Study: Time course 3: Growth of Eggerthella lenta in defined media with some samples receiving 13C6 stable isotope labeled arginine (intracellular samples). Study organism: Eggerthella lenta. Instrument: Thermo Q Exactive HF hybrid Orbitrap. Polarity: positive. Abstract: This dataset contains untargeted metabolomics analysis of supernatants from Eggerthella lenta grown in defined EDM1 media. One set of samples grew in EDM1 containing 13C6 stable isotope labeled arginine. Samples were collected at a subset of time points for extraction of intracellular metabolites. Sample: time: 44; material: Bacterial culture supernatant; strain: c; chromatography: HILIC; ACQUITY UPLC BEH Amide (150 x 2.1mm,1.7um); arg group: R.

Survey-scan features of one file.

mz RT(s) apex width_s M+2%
60.258 594 9.4e4 3 -
176.104 594 8.5e4 4 -
196.184 594 7.5e4 10 -
392.928 594 7.4e4 3 -
294.951 594 6.8e4 3 -
60.257 595 8.8e4 3 -
159.077 595 4.7e4 3 -
106.050 595 4.6e4 12 -
213.967 595 4.5e4 19 -
213.869 595 4.3e4 12 -
90.055 595 5.1e5 8 -
120.104 595 4.0e5 6 -
198.177 595 2.6e5 6 -
196.159 595 2.0e5 35 -
214.036 595 1.7e5 7 -
97.969 595 1.6e5 23 -
214.064 595 1.2e5 11 -
119.086 595 6.7e4 16 -
228.232 595 5.4e4 25 -
150.128 595 5.0e4 20 -
494.813 596 1.3e5 46 -
159.027 596 4.4e4 2 -
137.983 598 4.7e4 2 -
142.939 599 9.1e4 6 -
291.898 599 6.4e4 6 -
196.117 599 5.2e4 7 -
214.029 599 1.9e5 7 -
196.221 599 6.0e4 17 -
214.074 600 6.1e5 63 -
198.177 600 2.4e5 7 -
88.076 600 2.1e5 14 -
140.962 600 8.7e4 39 -
198.195 600 5.2e4 6 -
215.151 600 4.3e4 21 -
60.045 601 3.9e5 6 -
120.104 601 3.3e5 7 -
136.062 601 1.7e5 60 -
233.122 601 6.0e4 8 -
195.123 601 5.6e4 11 -
159.027 601 4.4e4 8 -
291.907 601 1.1e5 28 -
196.153 601 5.8e4 5 -
214.112 602 1.9e5 7 -
231.130 602 5.8e4 5 -
220.170 602 5.0e4 30 -
118.069 602 3.9e4 8 -
197.168 603 9.2e4 11 -
110.009 603 1.5e5 28 -
214.977 603 9.8e4 11 -
213.208 603 9.1e4 20 -
86.060 604 2.0e5 12 -
181.988 604 5.0e4 32 -
196.181 605 1.7e5 8 -
562.846 605 4.0e4 18 -
214.035 605 1.8e5 3 -
214.070 606 3.7e5 6 -
209.092 606 4.6e4 16 -
118.088 606 4.4e4 27 -
90.055 607 5.2e5 10 -
120.081 607 3.4e5 21 -
70.065 607 2.1e5 3 -
313.016 607 1.1e5 7 -
216.081 607 1.1e5 6 -
197.168 607 8.7e4 22 -
106.050 607 4.6e4 4 -
95.049 607 4.3e5 16 -
196.160 607 2.3e5 70 -
348.858 607 6.6e4 13 -
195.123 607 4.9e4 10 -
172.134 607 4.7e4 26 -
78.042 608 6.2e4 8 -
233.122 608 6.1e4 12 -
196.162 608 2.2e5 10 -
106.050 608 4.0e4 3 -
214.109 610 3.8e5 6 -
105.045 610 2.2e5 27 -
236.957 610 5.4e4 24 -
200.074 610 5.3e4 33 -
158.020 610 5.3e4 8 -
196.186 610 5.3e4 5 -
261.918 610 4.4e4 16 -
198.181 611 1.3e5 6 -
60.045 612 4.3e5 8 -
70.065 612 2.0e5 2 -
151.036 612 1.8e5 30 -
128.019 612 8.4e4 31 -
140.997 612 7.8e4 9 -
220.170 612 4.7e4 4 -
90.055 612 4.9e5 3 -
88.076 612 2.2e5 5 -
86.060 612 2.1e5 5 -
74.060 612 1.8e5 11 -
114.092 613 4.1e5 25 -
214.149 613 3.7e5 8 -
196.180 613 1.5e5 5 -
142.948 613 1.3e5 25 -
214.058 613 1.2e5 16 -
232.115 613 5.9e4 8 -
158.035 613 4.7e4 5 -
214.029 614 2.5e5 4 -
196.181 614 1.6e5 6 -
370.840 614 5.5e4 13 -
209.092 616 4.6e4 20 -
233.122 617 5.9e4 3 -
213.869 617 5.5e4 13 -
60.045 617 4.7e5 7 -
88.076 617 2.2e5 6 -
86.060 617 2.0e5 5 -
215.105 617 1.3e5 7 -
196.184 617 9.2e4 17 -
119.086 617 7.2e4 10 -
198.196 617 7.0e4 14 -
121.065 617 6.3e4 58 -
136.022 617 5.0e4 44 -
118.069 618 4.8e4 11 -
214.119 619 8.8e4 6 -
214.054 619 6.3e4 9 -
214.205 619 5.6e4 11 -
272.863 619 4.6e4 24 -
492.817 619 4.2e4 13 -
233.122 620 5.0e4 3 -
220.170 620 4.3e4 22 -
313.889 620 4.2e4 22 -
90.055 620 5.2e5 6 -
214.112 620 3.2e5 9 -
84.960 620 2.1e5 10 -
74.060 620 2.1e5 8 -
70.065 620 2.0e5 8 -
215.105 620 1.0e5 5 -
119.086 620 7.8e4 4 -
214.035 621 2.5e5 7 -
78.042 621 5.5e4 5 -
159.027 621 5.5e4 21 -
215.077 622 4.4e4 5 -
88.076 623 2.1e5 6 -
196.180 623 1.9e5 12 -
84.960 624 5.0e5 3 -
196.162 624 2.5e5 8 -
61.040 624 1.7e5 12 -
77.037 624 7.8e4 5 -
78.042 624 5.5e4 6 -
214.312 624 4.7e4 3 -
106.050 624 4.4e4 5 -
518.319 624 4.5e4 14 -
60.045 625 4.5e5 5 -
198.181 625 1.8e5 4 -
105.954 625 1.1e5 34 -
218.085 625 3.9e4 10 -
197.168 625 9.1e4 10 -
119.086 625 7.2e4 22 -
195.123 625 4.4e4 30 -
214.977 626 9.9e4 9 -
214.109 627 3.7e5 8 -
196.187 627 5.9e4 6 -
219.048 627 6.3e4 66 -
540.332 627 4.5e4 31 -
61.040 628 1.8e5 7 -
196.152 628 5.6e4 7 -
215.036 628 4.6e4 46 -
151.097 628 4.4e4 28 -
70.065 629 2.1e5 5 -
271.917 629 7.8e4 34 -
287.889 629 4.3e4 5 -
73.084 629 4.3e4 39 -
173.128 629 4.0e4 67 -
106.050 629 4.0e4 6 -
159.027 630 6.5e4 9 -
78.042 630 6.3e4 4 -
275.935 630 4.5e4 13 -
198.177 631 2.8e5 15 -
230.890 631 5.4e4 26 -
232.114 631 6.2e4 4 -
204.919 631 5.7e4 33 -
136.931 631 4.8e4 20 -
90.055 632 5.7e5 13 -
214.035 632 2.5e5 8 -
86.060 632 2.4e5 13 -
214.116 632 1.7e5 29 -
177.958 632 1.0e5 25 -
120.104 633 3.9e5 34 -
214.071 633 3.7e5 7 -
214.032 633 3.6e5 32 -
143.997 633 2.5e5 37 -
158.024 633 1.7e5 3 -
214.057 633 9.8e4 11 -
158.035 633 5.1e4 23 -
462.148 633 4.0e4 45 -
214.977 633 1.0e5 5 -
197.168 633 9.4e4 6 -
78.042 634 6.2e4 7 -
118.069 634 4.8e4 7 -
209.092 634 4.7e4 16 -
106.050 634 4.4e4 4 -
214.029 635 2.6e5 5 -
70.065 635 2.3e5 15 -
230.086 635 4.5e4 6 -
214.972 635 1.5e5 9 -
114.066 635 1.5e5 78 -
213.213 635 1.4e5 10 -
105.954 635 1.2e5 30 -
214.314 635 5.0e4 11 -
74.060 636 2.0e5 12 -
118.088 636 5.9e4 6 -
323.889 636 4.3e4 16 -
86.060 636 2.6e5 6 -
196.179 636 1.5e5 9 -
214.123 636 9.0e4 7 -
196.121 638 5.8e4 9 -
106.050 638 5.5e4 10 -
84.081 638 1.3e5 32 -
198.196 638 6.2e4 3 -
152.947 638 5.4e4 16 -
228.232 638 4.4e4 24 -
214.146 639 3.9e5 16 -
159.027 639 6.8e4 11 -
197.168 639 6.8e4 3 -
61.040 640 2.2e5 9 -
88.076 640 2.1e5 14 -
182.191 640 4.5e4 36 -
167.013 641 4.8e5 31 -
198.177 641 2.5e5 11 -
214.203 641 5.8e4 18 -
114.092 642 4.0e5 26 -
196.162 642 2.8e5 24 -
197.168 642 8.9e4 11 -
215.077 642 6.5e4 13 -
195.123 642 4.9e4 6 -
540.834 642 4.1e4 12 -
298.878 643 6.1e4 36 -
213.968 643 4.3e4 16 -
288.197 643 4.1e4 14 -
60.045 643 5.5e5 14 -
90.055 643 5.4e5 12 -
215.104 643 1.1e5 12 -
214.064 644 1.5e5 10 -
216.073 644 5.3e4 8 -
584.860 644 4.5e4 7 -
233.122 645 6.9e4 36 -
198.181 646 1.9e5 9 -
216.081 646 1.4e5 9 -
158.036 646 5.7e4 5 -
213.867 646 4.1e4 8 -
74.060 649 2.2e5 4 -
88.076 649 2.2e5 12 -
214.116 649 1.6e5 9 -
231.130 649 6.8e4 14 -
70.065 650 2.3e5 6 -
215.081 650 1.2e5 9 -
106.050 650 3.9e4 10 -
214.126 650 8.6e4 6 -
214.138 650 5.0e4 7 -
215.035 651 5.9e4 14 -
181.988 651 4.1e4 31 -
198.177 652 2.7e5 8 -
213.213 652 1.7e5 4 -
196.179 652 1.7e5 9 -
114.055 652 1.2e5 82 -
231.130 652 6.8e4 3 -
159.027 652 6.6e4 14 -
158.035 652 5.8e4 21 -
562.846 652 3.9e4 19 -
90.055 653 5.4e5 9 -
74.060 653 2.1e5 7 -
100.039 653 1.1e5 66 -
119.086 653 7.7e4 11 -
200.074 653 7.6e4 13 -
214.039 653 6.0e4 7 -
140.082 653 4.5e4 7 -
214.049 654 9.2e4 16 -
61.040 654 2.1e5 9 -
196.156 654 1.1e5 35 -
214.212 654 5.4e4 14 -
215.077 654 5.3e4 10 -
195.123 654 4.3e4 18 -
170.118 654 3.9e4 11 -
214.123 655 1.1e5 11 -
196.152 656 6.5e4 18 -
214.009 656 3.9e4 9 -
70.065 656 2.0e5 5 -
78.042 656 5.4e4 4 -
214.044 656 4.9e4 4 -
196.180 657 1.6e5 16 -
232.115 657 7.0e4 9 -
343.212 657 6.8e4 3 -
84.960 658 6.7e5 8 -
95.049 658 6.5e5 54 -
90.055 658 5.4e5 12 -
120.104 658 4.5e5 28 -
88.076 658 2.2e5 9 -
150.058 658 2.0e5 59 -
215.105 658 1.3e5 5 -
215.104 658 1.2e5 15 -
214.978 658 1.2e5 11 -
213.207 658 1.1e5 22 -
198.196 658 6.4e4 5 -
213.976 658 6.3e4 29 -
132.104 658 5.9e4 18 -
214.116 658 1.4e5 9 -
60.045 659 4.9e5 15 -
233.122 659 6.6e4 4 -
70.065 660 2.5e5 3 -
61.040 660 2.2e5 4 -
219.048 660 6.1e4 24 -
209.092 660 5.6e4 22 -
218.084 660 4.1e4 8 -
88.022 660 3.9e4 10 -
214.031 660 4.1e5 7 -
214.067 660 2.4e5 8 -
198.177 660 2.4e5 9 -
119.086 660 7.6e4 11 -
214.046 660 5.9e4 7 -
200.074 660 5.5e4 14 -
106.050 660 4.4e4 5 -
198.196 661 6.6e4 7 -
97.969 662 3.5e5 42 -
215.081 662 1.0e5 8 -
118.088 662 4.0e4 27 -
86.060 662 3.1e5 20 -
70.065 662 2.0e5 7 -
197.168 662 8.7e4 29 -
158.021 662 6.0e4 4 -
230.890 662 4.5e4 5 -
562.846 662 4.0e4 8 -
61.040 663 1.9e5 4 -
214.119 663 1.4e5 12 -
198.181 663 1.4e5 7 -
159.027 663 5.3e4 7 -
213.968 663 4.5e4 5 -
196.153 664 5.8e4 8 -
196.182 665 1.5e5 2 -
196.221 665 6.4e4 10 -
214.112 666 2.3e5 6 -
61.040 666 2.2e5 6 -
214.136 666 5.5e4 8 -
584.860 666 4.2e4 33 -
195.123 666 4.6e4 5 -
228.232 666 4.4e4 5 -
214.034 667 4.0e5 5 -
215.077 667 5.5e4 3 -
355.856 668 4.6e4 13 -
214.109 668 3.9e5 5 -
196.119 668 6.3e4 10 -
73.089 669 4.8e4 7 -
131.962 669 4.7e4 37 -
518.318 669 4.0e4 10 -
80.050 669 3.9e4 19 -
214.060 669 1.4e5 8 -
214.123 669 1.2e5 6 -
97.969 670 3.4e5 28 -
70.065 670 2.3e5 6 -
196.180 670 1.7e5 7 -
215.035 670 4.7e4 31 -
195.122 670 4.4e4 13 -
74.060 671 2.9e5 5 -
198.177 671 2.4e5 4 -
103.956 671 2.6e5 113 -
60.045 672 4.9e5 10 -
214.146 672 4.0e5 9 -
231.129 672 7.3e4 10 -
198.196 672 6.0e4 6 -
190.123 672 5.5e4 78 -
228.232 672 4.2e4 13 -
159.027 673 6.3e4 9 -
213.869 673 5.2e4 12 -
95.049 673 6.4e5 17 -
105.045 673 2.4e5 39 -
88.076 673 2.4e5 12 -
102.091 673 1.2e5 73 -
78.042 673 6.5e4 6 -
60.045 675 5.3e5 10 -
86.060 675 4.2e5 11 -
214.030 675 3.4e5 10 -
61.040 675 3.1e5 7 -
214.204 675 6.6e4 14 -
198.195 675 6.3e4 5 -
214.133 675 5.8e4 6 -
159.027 676 6.3e4 9 -
98.512 676 4.5e4 19 -
199.975 676 3.9e4 11 -
214.052 676 9.2e4 15 -
84.960 677 3.9e5 5 -
196.180 677 1.7e5 8 -
158.035 677 5.6e4 7 -
74.060 678 2.9e5 5 -
70.065 678 2.1e5 5 -
215.105 678 1.5e5 12 -
196.153 678 5.7e4 5 -
214.211 678 5.2e4 7 -
231.130 679 8.8e4 8 -
119.086 679 8.0e4 23 -
196.180 680 1.7e5 10 -
213.975 680 6.1e4 14 -
61.040 680 2.5e5 7 -
214.126 680 7.7e4 3 -
216.073 681 5.6e4 3 -
84.960 682 4.1e5 14 -
70.065 682 2.2e5 8 -
107.070 682 1.3e5 85 -
130.050 682 1.1e5 38 -
197.168 682 7.9e4 10 -
